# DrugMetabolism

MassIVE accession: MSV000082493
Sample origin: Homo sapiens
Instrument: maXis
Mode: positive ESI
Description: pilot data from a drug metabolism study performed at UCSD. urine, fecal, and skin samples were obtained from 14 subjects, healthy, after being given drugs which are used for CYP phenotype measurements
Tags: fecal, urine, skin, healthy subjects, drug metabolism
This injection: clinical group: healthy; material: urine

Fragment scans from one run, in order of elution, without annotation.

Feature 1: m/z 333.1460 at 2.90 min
TOP: m/z 333.1470
HIGH: m/z 149.0573 / 182.0624
MID: m/z 150.0890 / 151.0952 / 152.0866 / 300.1695 / 331.1304 / 331.2273
LOW: m/z 85.0236 / 105.0249 / 120.0775 / 123.0428 / 135.1115 / 136.0740 / 150.0615 / 160.0542 / 166.0312 / 168.1011 / 168.1339 / 175.1497 / 183.0476 / 184.0611 / 190.1228 / 220.1322 / 253.1982 / 255.1625 / 256.1672 / 271.2034 / 285.1438 / 287.2006 / 291.1172 / 300.1172 / 301.1675 / 313.2200 / 315.2076

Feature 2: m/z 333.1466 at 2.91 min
TOP: m/z 333.1462
HIGH: m/z 149.0573 / 182.0615
MID: m/z 150.0885 / 152.0856 / 300.1646 / 331.1288 / 331.2318
LOW: m/z 105.0276 / 120.0768 / 135.1132 / 136.0742 / 139.0710 / 150.0599 / 151.0942 / 153.1248 / 166.0348 / 168.0991 / 173.0973 / 176.1246 / 183.0629 / 184.0619 / 185.0612 / 205.0072 / 236.1011 / 255.1502 / 261.1024 / 269.1839 / 273.0952 / 285.1356 / 285.1684 / 291.1188 / 297.1967 / 300.2620 / 301.1758 / 313.2261

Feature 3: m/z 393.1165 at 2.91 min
TOP: m/z 217.0826 / 393.1148
MID: m/z 218.0876 / 235.0949
LOW: m/z 97.0932 / 162.8460 / 163.1105 / 183.0779 / 195.1214 / 197.0919 / 197.1509 / 199.1782 / 216.0831 / 217.1458 / 219.1664 / 228.0963 / 265.1826 / 266.0771 / 268.1123 / 300.1458 / 315.8402 / 321.0497 / 324.1433 / 331.1357 / 342.1973 / 350.2529 / 370.0101 / 371.9744 / 373.9260 / 391.2026

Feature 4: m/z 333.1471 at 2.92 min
TOP: m/z 149.0580 / 333.1451
HIGH: m/z 182.0615 / 331.1306
MID: m/z 150.0612 / 150.0874 / 151.0936 / 152.0866 / 168.1009 / 183.0701 / 184.0640 / 295.2079 / 313.2171 / 331.2250
LOW: m/z 105.0289 / 118.0633 / 120.0779 / 136.0765 / 153.0902 / 176.0655 / 190.9838 / 194.1327 / 209.0007 / 227.1791 / 233.1086 / 241.1209 / 269.1979 / 271.2082 / 273.0913 / 278.1921 / 279.1161 / 283.2027 / 285.1409 / 296.2119 / 300.1589 / 314.2147

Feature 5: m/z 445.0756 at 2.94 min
TOP: m/z 182.0623
HIGH: m/z 365.1178
MID: m/z 151.0972 / 183.0654 / 285.1443 / 300.1652 / 301.1709 / 366.1145 / 367.1169
LOW: m/z 136.0707 / 147.1157 / 149.0818 / 151.0540 / 152.0854 / 157.0986 / 182.0145 / 184.0584 / 189.1589 / 213.1212 / 217.1608 / 225.1706 / 235.1688 / 237.1841 / 241.0499 / 253.1904 / 255.0704 / 257.1501 / 258.1378 / 267.0717 / 269.1258 / 277.0573 / 281.1527 / 299.1589 / 302.1705 / 331.1326 / 346.9382

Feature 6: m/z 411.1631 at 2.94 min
TOP: m/z 235.1304 / 411.1626
MID: m/z 159.0266 / 235.1642 / 236.1342 / 237.1772 / 253.1284
LOW: m/z 83.0836 / 127.0474 / 129.0662 / 131.0306 / 131.0861 / 132.0090 / 145.1002 / 153.1252 / 156.0842 / 168.0499 / 179.1309 / 187.0883 / 187.1433 / 199.0181 / 208.0579 / 217.1227 / 219.1332 / 223.0865 / 233.1078 / 233.1872 / 236.1044 / 247.1148 / 283.8721 / 329.0649 / 342.0869 / 363.1427 / 366.6507 / 369.0802 / 392.3440

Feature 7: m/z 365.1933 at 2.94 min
TOP: m/z 365.1931
HIGH: m/z 163.1100 / 171.0815 / 182.0609 / 219.0844 / 317.1869 / 363.2122
MID: m/z 81.0631 / 121.0825 / 123.0769 / 135.0947 / 135.1184 / 149.1282 / 153.1270 / 159.1156 / 168.0457 / 169.0999 / 179.1174 / 221.0948 / 251.1325 / 251.1728 / 254.1574 / 255.1780 / 255.2025 / 257.1448 / 267.1716 / 268.2023 / 273.9838 / 285.1834 / 296.1065 / 301.0856 / 301.1813 / 305.1315 / 311.2098 / 313.2318 / 331.2299

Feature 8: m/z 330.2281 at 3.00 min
TOP: m/z 149.0572 / 330.2302
MID: m/z 109.0974 / 127.1091 / 299.1104 / 312.0808
LOW: m/z 85.0244 / 99.0861 / 128.1122 / 135.1034 / 144.0954 / 149.1211 / 157.0300 / 157.0975 / 165.9967 / 174.9767 / 175.0317 / 185.1356 / 197.1371 / 202.0964 / 241.1291 / 247.0936 / 257.0970 / 258.1057 / 258.9885 / 268.0107 / 269.1877 / 271.1566 / 281.1094 / 293.1866 / 299.1960 / 310.0866 / 311.0658 / 313.0822 / 315.1276 / 328.2178

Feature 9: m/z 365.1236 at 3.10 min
TOP: m/z 199.0182 / 363.2209
HIGH: m/z 181.0072 / 187.0699 / 189.0857 / 286.1509 / 288.1547 / 299.0564 / 363.1403
MID: m/z 85.0222 / 89.0516 / 135.1193 / 149.0943 / 154.9682 / 173.0861 / 203.0725 / 207.1093 / 217.0264 / 223.0332 / 225.0753 / 226.2446 / 237.0802 / 262.0612 / 265.0718 / 283.0189 / 284.1273 / 285.1435 / 287.1365 / 297.1819 / 305.1147 / 309.1846 / 324.1401 / 339.9781 / 363.2901

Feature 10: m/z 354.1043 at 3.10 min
TOP: m/z 274.1443 / 354.1012
HIGH: m/z 189.0515
MID: m/z 79.0466 / 161.0275 / 175.1205 / 203.1062 / 207.1338 / 217.0297 / 227.0152 / 235.0242 / 249.0498 / 273.1038 / 273.1861 / 275.1342 / 277.0399 / 277.0844 / 282.1235 / 302.2043 / 316.0890 / 352.1722
LOW: m/z 107.9647 / 143.0064 / 151.1022 / 190.0565 / 220.1127 / 244.9202 / 274.1808 / 276.1444 / 297.1188 / 298.1219 / 306.1604 / 310.2211 / 313.1422 / 317.1784 / 341.2199

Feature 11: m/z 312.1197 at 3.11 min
TOP: m/z 310.2026
HIGH: m/z 312.1194
MID: m/z 85.0231 / 149.0558 / 149.0939 / 251.1272
LOW: m/z 79.0510 / 86.0268 / 105.0287 / 111.0385 / 121.0974 / 125.0567 / 131.0823 / 144.0973 / 167.1053 / 185.0826 / 229.0596 / 252.1330 / 308.9691

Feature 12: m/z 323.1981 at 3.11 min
TOP: m/z 323.1956
MID: m/z 137.1331 / 213.1507 / 227.1498 / 228.1515 / 250.2405 / 279.1125 / 283.0171 / 285.1760
LOW: m/z 119.0819 / 138.0929 / 149.0929 / 158.9056 / 163.0480 / 166.9407 / 171.0788 / 204.8865 / 209.0729 / 213.1300 / 223.9679 / 227.0724 / 234.9758 / 235.0659 / 238.0134 / 252.9379 / 268.1010 / 279.0134 / 279.0877 / 280.1254 / 288.0587 / 293.1903 / 317.0501

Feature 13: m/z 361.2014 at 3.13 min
TOP: m/z 163.0748 / 361.1996
MID: m/z 109.0713 / 122.0234 / 147.0781 / 151.1053 / 152.0734 / 163.1082 / 164.0763 / 164.1177 / 169.1205 / 181.0887 / 189.1248 / 201.0906 / 203.1360 / 206.9700 / 209.0677 / 209.0902 / 211.1456 / 235.1414 / 253.1936 / 256.1962 / 304.1797 / 313.1519 / 320.9500 / 325.1964 / 346.2067 / 351.0139 / 359.2646
LOW: m/z 89.0581 / 115.9978 / 137.1308 / 215.1609 / 284.1691 / 314.9832 / 344.1771

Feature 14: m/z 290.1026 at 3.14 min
TOP: m/z 201.0532
HIGH: m/z 288.1971
MID: m/z 171.0418 / 202.0562 / 215.1425
LOW: m/z 85.0237 / 94.0299 / 98.9784 / 121.0621 / 123.1175 / 126.0948 / 135.0409 / 143.0479 / 153.1263 / 159.0529 / 160.9508 / 161.1301 / 164.0378 / 168.1427 / 171.0119 / 171.1413 / 172.0529 / 172.0797 / 173.0596 / 200.9953 / 203.0603 / 209.0553 / 230.1339 / 230.9897 / 235.1711 / 270.1855 / 271.1887

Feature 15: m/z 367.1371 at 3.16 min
TOP: m/z 365.1355
HIGH: m/z 199.0209 / 367.1370
MID: m/z 135.1203 / 153.1252 / 178.9670 / 191.0935 / 191.1163 / 200.0220 / 249.0862 / 269.0030 / 274.2603 / 291.1244 / 305.1874 / 332.2369 / 348.2311
LOW: m/z 83.0807 / 136.0712 / 155.0717 / 175.1103 / 177.1253 / 211.1151 / 221.0820 / 244.1066 / 247.1717 / 253.1913 / 278.0309 / 286.9933 / 288.1686 / 306.1366 / 323.1555 / 351.1763

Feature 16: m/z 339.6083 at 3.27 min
TOP: m/z 338.1068
HIGH: m/z 283.1284 / 337.1072
MID: m/z 163.0745 / 201.1604 / 229.0892 / 236.1441 / 268.1069 / 285.1445 / 286.1521 / 290.9934 / 300.1668 / 309.0496 / 314.0991 / 318.0746
LOW: m/z 141.1260 / 152.0858 / 175.0582 / 180.0328 / 226.1268 / 237.0295 / 255.1303 / 265.1528 / 269.1465 / 280.0558 / 281.1460 / 282.1179 / 299.1532 / 301.1068 / 313.1578 / 316.0995 / 321.1722 / 323.1089 / 324.9663 / 334.6903 / 337.1566

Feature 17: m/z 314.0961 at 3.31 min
TOP: m/z 314.0961
HIGH: m/z 149.0573
MID: m/z 312.2172
LOW: m/z 85.0227 / 125.1309 / 130.0715 / 136.0745 / 149.0311 / 150.0626 / 157.0401 / 166.0273 / 171.1394 / 192.0536 / 211.9274 / 215.0340 / 225.0983 / 230.0788 / 241.0985 / 243.0925 / 249.1858 / 251.0119 / 253.1196 / 253.1423 / 255.1088 / 255.1591 / 256.1158 / 266.0887 / 271.0948 / 275.0488 / 280.1110 / 281.1229 / 282.1121 / 295.1751 / 297.1244 / 299.0740 / 312.1415

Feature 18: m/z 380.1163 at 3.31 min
TOP: m/z 300.1569 / 380.1203
HIGH: m/z 112.0708 / 197.0759 / 215.0705 / 301.1662
MID: m/z 86.0857 / 115.0482 / 138.0817 / 141.0639 / 151.0711 / 153.1129 / 169.0620 / 171.1265 / 185.0494 / 187.0732 / 188.0816 / 213.0486 / 214.0629 / 216.0739 / 221.0757 / 237.0280 / 244.0482 / 250.1134 / 267.0285 / 295.0275 / 337.6846 / 340.1213 / 345.2510 / 361.2942 / 366.8519
LOW: m/z 175.0812 / 194.0362 / 225.1662 / 261.1018 / 300.2860

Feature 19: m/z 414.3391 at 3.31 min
TOP: m/z 414.3371
MID: m/z 79.0491 / 107.0773 / 111.1121 / 121.0838 / 123.0222 / 143.0882 / 167.0139 / 201.1465 / 207.1692 / 209.1464 / 221.1559 / 237.0961 / 238.1146 / 238.1842 / 244.0973 / 251.1996 / 269.1234 / 274.1776 / 306.1106 / 307.0825 / 315.2360 / 319.2041 / 324.1685 / 356.0545 / 378.9704 / 393.1443 / 412.1610
LOW: m/z 133.0623 / 136.0396 / 182.0736 / 239.1902 / 292.0037 / 314.9119 / 329.1223 / 338.2834

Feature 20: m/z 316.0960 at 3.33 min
TOP: m/z 314.0970
HIGH: m/z 314.2323
MID: m/z 149.0583 / 255.1579 / 316.0968
LOW: m/z 85.0251 / 105.0260 / 136.0735 / 144.0999 / 150.0611 / 157.0508 / 166.0297 / 238.0983 / 241.1034 / 255.1136 / 256.1212 / 257.1264 / 266.0871 / 280.1080 / 281.1155 / 282.1209 / 298.0699

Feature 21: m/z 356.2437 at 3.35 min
TOP: m/z 356.2469
HIGH: m/z 153.1244
MID: m/z 101.0556 / 135.1046 / 144.1091 / 145.0449 / 181.0443 / 353.2231
LOW: m/z 126.0169 / 130.0362 / 145.1046 / 190.9895 / 199.1525 / 214.0253 / 215.1255 / 244.1252 / 247.9542 / 256.1499 / 257.2191 / 258.1313 / 260.9731 / 264.0112 / 265.1980 / 269.1750 / 273.0743 / 274.8889 / 281.2250 / 295.0870 / 307.0408 / 316.9327 / 323.1480 / 323.1878 / 325.1638 / 337.0570 / 344.1309 / 354.1918

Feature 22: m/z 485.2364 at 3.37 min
TOP: m/z 309.2057
HIGH: m/z 485.2350
MID: m/z 121.0977 / 133.1051 / 151.1220 / 159.0255 / 188.1580 / 217.0354 / 235.1952 / 246.9626 / 257.2234 / 288.2427 / 293.2516 / 300.9991 / 310.2082 / 311.1959 / 378.2024 / 443.0996
LOW: m/z 141.0155 / 155.1379 / 195.0444 / 215.1341 / 218.0469 / 227.1535 / 255.0498 / 257.1586 / 270.2113 / 273.2219 / 275.2363 / 286.0612 / 287.1402 / 312.0360 / 324.9994 / 389.0898 / 441.1333 / 483.1751

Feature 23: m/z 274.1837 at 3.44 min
TOP: m/z 255.2114 / 257.1565
HIGH: m/z 135.1141 / 145.0302 / 161.1282 / 169.1041 / 229.1269 / 274.1816
MID: m/z 81.0650 / 84.0840 / 95.0804 / 107.0773 / 113.0575 / 134.9948 / 137.1314 / 141.0908 / 147.1141 / 156.1052 / 173.1284 / 177.1284 / 179.1437 / 183.1228 / 187.1395 / 190.9887 / 197.1398 / 199.1510 / 200.1508 / 211.1135 / 215.1592 / 229.0976 / 230.1214 / 244.0930 / 256.2086 / 258.1614 / 259.1099
LOW: m/z 121.0965

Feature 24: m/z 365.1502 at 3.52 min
TOP: m/z 155.1442 / 306.1202 / 324.1610 / 334.0992
HIGH: m/z 133.0945 / 163.0344 / 224.1581 / 243.0947 / 246.1564 / 255.1550 / 325.1652 / 332.1635 / 349.1234 / 362.8437 / 363.2040

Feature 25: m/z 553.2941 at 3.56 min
TOP: m/z 553.2942
MID: m/z 131.0848 / 164.0347 / 229.1550 / 331.1960 / 337.1133 / 392.2599
LOW: m/z 85.0251 / 121.0996 / 133.0940 / 159.0788 / 159.1123 / 195.0631 / 197.0763 / 207.1084 / 237.0351 / 274.1125 / 275.1392 / 279.9959 / 295.9516 / 331.1559 / 332.1015 / 342.2944 / 343.2631 / 376.2693 / 377.1086 / 377.2292 / 377.2745 / 403.3274 / 407.9134 / 424.2661 / 438.4983 / 451.0069 / 490.9915 / 494.5381 / 515.1757

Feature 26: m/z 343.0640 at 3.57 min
TOP: m/z 343.0639
HIGH: m/z 163.0737
MID: m/z 95.0829 / 145.0388 / 158.0486 / 163.0489 / 164.0743 / 189.0700 / 234.9305 / 239.0728 / 257.8706 / 283.3340 / 284.9797 / 297.0584 / 307.9194 / 315.0885 / 317.0710 / 324.1685
LOW: m/z 293.0104 / 314.9755 / 327.0686 / 341.2272 / 341.2595

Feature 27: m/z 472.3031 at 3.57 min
TOP: m/z 472.3067
MID: m/z 279.0767 / 288.9185 / 333.0835 / 350.0068 / 386.9478 / 396.0144 / 403.2147 / 428.0165 / 454.2953 / 455.3038
LOW: m/z 125.0975 / 142.0072 / 151.1092 / 203.1757 / 279.2308 / 281.2252 / 286.1362 / 288.8219 / 294.2214 / 299.2365 / 315.0067 / 321.1823 / 350.1217 / 399.1217 / 414.1104 / 414.3069 / 457.3060 / 469.6862

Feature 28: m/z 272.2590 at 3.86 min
TOP: m/z 254.2489
HIGH: m/z 191.0458 / 208.9476 / 210.8621 / 210.9686 / 212.9322 / 235.1325 / 238.9718 / 255.2525 / 266.9634
MID: m/z 83.0170 / 159.1133 / 223.0228 / 253.1967 / 256.2558

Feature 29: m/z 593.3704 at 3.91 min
TOP: m/z 399.3280 / 417.3384
HIGH: m/z 400.3308 / 418.3403
MID: m/z 257.9462 / 261.0936 / 336.9258 / 342.0285 / 364.0409 / 381.3203 / 382.3202 / 382.3442 / 401.3396 / 414.9794 / 418.2784 / 419.3329 / 474.4542 / 506.8169 / 514.5676 / 525.6537 / 545.0113 / 551.0120 / 557.3528 / 558.3400 / 575.1310 / 575.3593 / 576.4680 / 591.1554 / 591.3174
LOW: m/z 141.0138 / 197.1323 / 214.9124 / 280.0581 / 330.9510 / 374.9467 / 441.3445

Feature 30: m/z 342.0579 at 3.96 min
TOP: m/z 342.0562
HIGH: m/z 163.0737 / 324.0430
LOW: m/z 105.0292 / 164.0735 / 179.0049 / 180.8763 / 236.0310 / 246.1856 / 267.0541 / 270.9081 / 275.0445 / 280.0527 / 281.0604 / 284.8672 / 296.0646 / 298.9041 / 299.0560 / 305.0478 / 311.1242 / 325.2531 / 326.0551 / 327.0650
